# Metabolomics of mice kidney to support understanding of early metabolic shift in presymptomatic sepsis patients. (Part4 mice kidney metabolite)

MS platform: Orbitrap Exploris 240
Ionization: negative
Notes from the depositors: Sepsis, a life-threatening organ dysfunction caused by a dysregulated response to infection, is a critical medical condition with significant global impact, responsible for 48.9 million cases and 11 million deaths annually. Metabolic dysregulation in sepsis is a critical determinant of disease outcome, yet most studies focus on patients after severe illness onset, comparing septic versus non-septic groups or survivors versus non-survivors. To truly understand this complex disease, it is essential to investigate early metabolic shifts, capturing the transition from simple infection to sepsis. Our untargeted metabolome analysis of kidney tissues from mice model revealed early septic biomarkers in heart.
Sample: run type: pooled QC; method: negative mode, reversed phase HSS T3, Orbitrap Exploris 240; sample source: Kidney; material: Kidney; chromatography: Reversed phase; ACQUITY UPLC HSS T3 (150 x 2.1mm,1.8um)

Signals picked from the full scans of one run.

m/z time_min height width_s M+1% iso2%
348.996 5.14 7.3e4 3 - -
404.005 5.14 7.1e4 3 - -
465.787 5.14 5.9e4 25 40 -
138.907 5.14 5.7e4 25 - -
278.115 5.15 3.6e5 3 - -
179.936 5.15 6.4e4 26 - -
483.221 5.15 5.7e4 3 - -
294.110 5.16 1.4e5 3 - -
203.002 5.16 6.7e4 3 - -
339.838 5.16 6.4e4 37 - -
471.172 5.17 4.1e5 2 - -
380.005 5.17 3.7e5 3 14 -
324.978 5.17 2.7e5 3 - -
335.007 5.17 2.2e5 3 10 -
531.279 5.17 1.5e5 3 - -
316.151 5.17 1.0e5 3 - -
303.070 5.17 1.0e5 3 - -
136.863 5.17 9.2e4 26 - -
326.975 5.17 8.6e4 2 - -
351.051 5.17 7.3e4 3 - -
363.941 5.18 1.8e5 3 - -
382.953 5.18 1.5e5 3 31 30
318.005 5.18 1.4e5 3 - -
357.952 5.18 1.1e5 3 - -
376.010 5.18 6.4e4 3 - -
471.294 5.18 6.3e4 3 - -
437.963 5.18 5.7e4 3 - -
395.924 5.18 5.6e4 3 - -
251.104 5.19 4.5e5 3 - -
485.284 5.19 2.9e5 3 - -
182.046 5.19 1.8e5 3 - -
343.198 5.19 1.3e5 3 - -
458.262 5.19 1.2e5 3 - -
396.001 5.19 1.1e5 3 - -
385.972 5.19 9.6e4 3 - -
375.943 5.19 7.6e4 3 - -
389.204 5.19 6.2e4 3 - -
383.071 5.19 5.6e4 3 - -
132.868 5.20 3.0e5 26 - -
373.173 5.20 1.2e5 3 - -
571.321 5.20 1.1e5 2 - -
553.238 5.23 1.5e5 3 - -
484.289 5.23 9.3e4 3 - -
743.348 5.23 8.8e4 3 - -
199.899 5.23 5.8e4 18 - -
332.031 5.24 4.4e5 3 - -
311.974 5.24 4.3e5 3 - -
322.003 5.24 3.9e5 3 - -
313.971 5.24 2.5e5 3 - -
308.125 5.24 1.9e5 3 - -
323.999 5.24 1.1e5 2 - -
287.034 5.24 1.0e5 2 - -
402.113 5.24 9.8e4 3 - -
286.026 5.24 8.7e4 2 - -
371.071 5.25 1.8e5 3 - -
267.924 5.25 1.2e5 3 - -
269.921 5.25 8.1e4 3 - -
486.268 5.25 6.8e4 3 - -
821.908 5.25 6.8e4 3 102 -
558.290 5.25 5.8e4 3 - -
286.973 5.26 3.8e5 3 9 9
276.945 5.26 3.3e5 3 - -
231.947 5.26 1.7e5 3 - -
266.916 5.26 1.6e5 3 - -
312.921 5.26 1.5e5 3 - -
302.893 5.26 1.2e5 3 - -
241.976 5.26 1.2e5 3 - -
266.090 5.26 1.1e5 3 - -
304.889 5.26 1.1e5 3 - -
278.942 5.26 9.8e4 3 - -
314.918 5.26 9.6e4 3 - -
268.913 5.26 9.4e4 3 - -
725.846 5.26 9.3e4 2 - -
276.030 5.26 9.0e4 3 - -
304.025 5.26 8.5e4 3 - -
195.811 5.26 7.7e4 18 - -
322.950 5.26 7.6e4 3 - -
242.984 5.26 5.7e4 3 - -
281.114 5.27 2.0e5 3 - -
155.874 5.27 1.9e5 26 - -
187.861 5.27 1.3e5 20 - -
187.873 5.27 5.6e4 18 - -
227.997 5.28 3.5e5 3 - -
197.902 5.30 1.5e5 25 - -
462.221 5.30 1.5e5 3 - -
375.968 5.30 1.2e5 3 - -
429.210 5.30 9.5e4 3 - -
331.178 5.30 7.1e4 2 - -
396.026 5.30 6.8e4 3 - -
344.183 5.31 3.1e5 3 - -
321.985 5.31 2.8e5 3 12 37
359.958 5.31 2.7e5 3 - -
332.014 5.31 1.4e5 3 - -
385.998 5.31 7.6e4 3 - -
377.965 5.31 7.0e4 3 - -
149.887 5.31 5.8e4 19 - -
342.002 5.32 3.5e5 3 - -
531.222 5.32 1.4e5 3 - -
341.013 5.32 1.2e5 3 - -
315.065 5.32 1.1e5 3 - -
